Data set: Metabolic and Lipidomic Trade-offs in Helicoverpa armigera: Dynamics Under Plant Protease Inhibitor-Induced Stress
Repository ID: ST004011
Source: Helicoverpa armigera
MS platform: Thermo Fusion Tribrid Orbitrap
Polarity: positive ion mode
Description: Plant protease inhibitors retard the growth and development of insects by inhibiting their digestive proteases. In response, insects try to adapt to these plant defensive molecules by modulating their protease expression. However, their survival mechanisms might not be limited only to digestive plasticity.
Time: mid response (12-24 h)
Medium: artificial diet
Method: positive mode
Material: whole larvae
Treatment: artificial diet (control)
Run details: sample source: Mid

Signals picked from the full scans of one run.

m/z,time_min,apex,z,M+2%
689.4713,8.74,1.5e5,-,-
857.5127,8.74,9.3e4,1,-
383.3495,8.74,6.9e4,-,-
415.1442,8.74,5.8e4,-,-
634.8720,8.74,5.6e4,-,-
705.4751,8.74,5.0e4,-,-
683.4934,8.77,1.8e5,1,-
714.5027,8.77,1.6e5,-,-
278.2176,8.77,5.9e4,-,-
723.9919,8.77,4.9e4,-,-
510.4850,8.80,1.9e5,-,-
663.5276,8.83,7.7e5,1,12
591.4003,8.83,2.4e5,1,-
596.4484,8.83,2.2e5,-,-
579.3293,8.83,8.0e4,-,-
553.4799,8.83,7.3e4,-,-
601.3111,8.83,6.8e4,-,-
531.4373,8.83,6.3e4,-,-
409.3261,8.83,5.8e4,-,-
806.4920,8.83,5.7e4,1,-
745.5025,8.83,5.1e4,2,-
623.4952,8.83,4.6e4,-,-
740.5181,8.86,7.7e5,1,10
405.2721,8.86,5.0e5,1,-
468.4745,8.86,3.6e5,1,-
441.2946,8.86,2.5e5,1,-
584.4850,8.86,1.8e5,-,-
707.4930,8.86,1.6e5,1,-
265.2508,8.86,9.3e4,-,-
600.5528,8.86,6.4e4,-,-
447.3440,8.86,5.6e4,-,-
693.5375,8.86,4.5e4,-,-
464.4279,8.86,4.4e4,-,-
419.3129,8.89,4.3e5,1,-
784.4862,8.89,4.0e5,1,-
297.2767,8.89,4.0e5,1,-
826.5335,8.89,2.8e5,1,-
579.4956,8.89,2.3e5,-,-
612.4434,8.89,1.5e5,-,-
782.4923,8.89,1.2e5,1,-
425.4074,8.89,1.1e5,-,-
365.3753,8.89,8.8e4,-,-
558.3790,8.89,7.9e4,-,-
618.5416,8.89,6.5e4,-,-
723.4899,8.89,4.6e4,-,-
403.3519,8.92,9.0e5,1,-
536.5004,8.92,6.4e5,1,7
398.3966,8.92,4.4e5,1,-
659.5089,8.92,1.1e5,1,-
419.3248,8.92,5.1e4,-,-
799.4775,8.95,2.2e5,1,13
588.5068,8.95,1.2e5,-,-
941.5692,8.95,1.1e5,1,-
393.3338,8.95,6.3e4,-,-
729.5740,8.95,6.1e4,1,-
731.4899,8.98,6.0e5,1,14
398.3423,8.98,2.8e5,1,-
936.6139,8.98,2.3e5,1,20
786.5235,8.98,2.1e5,1,-
778.5546,8.98,9.5e4,1,-
426.4278,8.98,8.7e4,-,-
571.4901,8.98,5.9e4,-,-
725.4821,8.98,4.7e4,-,-
701.4774,8.98,4.6e4,2,-
867.4645,9.01,1.6e5,1,-
935.4515,9.01,9.8e4,-,-
789.4485,9.01,9.0e4,1,-
479.4064,9.01,8.7e4,-,-
681.4245,9.01,4.9e4,-,-
597.5056,9.04,1.9e5,1,-
760.4873,9.04,1.6e5,1,-
500.4642,9.04,1.4e5,1,-
429.3335,9.04,1.2e5,1,-
665.5430,9.04,1.1e5,1,-
683.5539,9.04,8.5e4,-,-
748.5434,9.04,8.4e4,-,-
695.5524,9.04,7.5e4,1,-
651.4557,9.04,7.5e4,-,-
707.4402,9.04,6.9e4,-,-
716.5631,9.04,6.6e4,-,-
745.5810,9.04,6.2e4,-,-
1003.4383,9.04,5.4e4,-,-
365.3025,9.04,5.2e4,-,-
437.4324,9.04,4.8e4,-,-
710.4738,9.04,4.7e4,-,-
747.5967,9.04,4.5e4,-,-
602.4588,9.04,4.4e4,-,-
497.4173,9.04,4.3e4,-,-
857.4358,9.04,4.3e4,-,-
498.4849,9.07,1.0e6,1,7
752.5180,9.07,7.1e5,1,11
820.6015,9.07,3.7e5,1,17
639.4533,9.07,1.4e5,-,-
488.3913,9.07,1.0e5,-,-
760.5449,9.07,7.7e4,1,-
641.4863,9.07,7.7e4,-,-
508.4411,9.07,7.4e4,-,-
519.3991,9.07,6.9e4,-,-
533.4294,9.07,5.2e4,-,-
493.3469,9.07,4.9e4,-,-
420.4019,9.07,4.8e4,-,-
974.7234,9.07,4.7e4,-,-
557.4530,9.10,3.3e5,1,-
569.4741,9.10,2.6e5,1,-
505.4218,9.10,1.6e5,1,-
582.4690,9.10,7.6e4,-,-
536.4276,9.10,6.8e4,-,-
546.4177,9.10,4.8e4,-,-
591.4560,9.14,7.7e5,1,6
611.4949,9.14,1.2e5,-,-
547.5162,9.14,1.0e5,-,-
467.1060,9.14,8.8e4,-,-
689.5180,9.14,6.8e4,-,-
634.8722,9.14,4.9e4,-,-
507.4374,9.17,2.3e5,-,-
610.4640,9.17,1.5e5,-,-
505.2868,9.17,1.5e5,1,-
525.4481,9.17,1.3e5,-,-
824.5152,9.17,6.5e4,-,-
511.8259,9.17,6.3e4,-,-
786.5602,9.17,6.2e4,-,-
522.3132,9.17,5.7e4,-,-
842.5841,9.17,4.3e4,-,-
595.4895,9.20,3.6e5,1,-
595.4079,9.20,2.4e5,1,-
547.4301,9.20,1.8e5,1,-
742.5785,9.20,1.6e5,1,-
758.4684,9.20,1.6e5,1,-
667.4114,9.20,1.1e5,-,-
659.4932,9.20,1.1e5,-,-
599.4246,9.20,9.9e4,-,-
639.5276,9.20,9.5e4,-,-
747.5334,9.20,8.8e4,-,-
780.4503,9.20,8.6e4,1,-
633.4453,9.20,7.3e4,-,-
615.4193,9.20,6.3e4,-,-
830.5493,9.20,6.1e4,-,-
476.4068,9.20,6.0e4,-,-
530.4533,9.23,1.2e6,1,7
407.3645,9.23,1.0e6,1,-
523.3514,9.23,1.0e6,1,6
407.3855,9.23,8.5e5,1,-
637.5111,9.23,5.3e5,1,-
629.4715,9.23,4.8e5,1,-
685.5090,9.23,4.5e5,-,-
529.4327,9.23,3.9e5,1,-
649.5112,9.23,3.5e5,1,-
429.3674,9.23,2.5e5,1,-
625.5197,9.23,2.1e5,-,-
442.4014,9.23,2.0e5,1,-
424.4120,9.23,1.9e5,1,-
645.4659,9.23,1.8e5,1,-
516.4376,9.23,1.1e5,-,-
528.4353,9.23,1.1e5,-,-
868.5020,9.23,1.0e5,-,-
631.5232,9.23,9.7e4,-,-
573.4263,9.23,8.9e4,-,-
778.4911,9.23,7.4e4,-,-
488.4429,9.23,7.3e4,-,-
354.3706,9.23,6.4e4,-,-
770.5286,9.23,6.2e4,-,-
542.4742,9.23,5.2e4,-,-
467.8000,9.23,4.8e4,-,-
571.4574,9.23,4.7e4,-,-
359.3495,9.23,4.6e4,-,-
352.8952,9.23,4.4e4,-,-
451.4230,9.23,4.3e4,-,-
758.5286,9.26,7.4e5,1,11
702.5025,9.26,7.2e5,1,10
800.5159,9.26,5.9e5,1,-
540.4229,9.26,4.4e5,1,-
429.3480,9.26,1.5e5,-,-
589.4791,9.26,1.4e5,-,-
678.5222,9.26,1.0e5,-,-
434.3034,9.26,9.5e4,-,-
780.5114,9.26,9.1e4,-,-
577.3630,9.26,7.3e4,2,-
641.5509,9.26,6.6e4,-,-
452.4433,9.26,6.2e4,-,-
325.2866,9.26,5.6e4,-,-
788.5757,9.26,5.3e4,-,-
777.5787,9.29,6.8e4,-,-
825.5783,9.29,5.6e4,-,-
850.5389,9.32,5.4e5,1,14
407.2876,9.32,3.3e5,1,-
619.4764,9.32,1.5e5,-,-
833.5125,9.32,1.4e5,1,-
670.4636,9.32,1.3e5,-,-
855.4942,9.32,1.2e5,1,-
760.5891,9.32,1.0e5,1,-
877.4765,9.32,7.3e4,-,-
665.4714,9.32,6.7e4,-,-
607.5088,9.32,4.9e4,-,-
644.5422,9.35,5.3e5,1,10
859.5281,9.35,1.9e5,1,-
900.5542,9.35,1.5e5,1,-
609.5050,9.35,1.2e5,-,-
732.5129,9.35,1.2e5,-,-
885.4615,9.35,1.1e5,1,-
917.4330,9.35,1.0e5,1,-
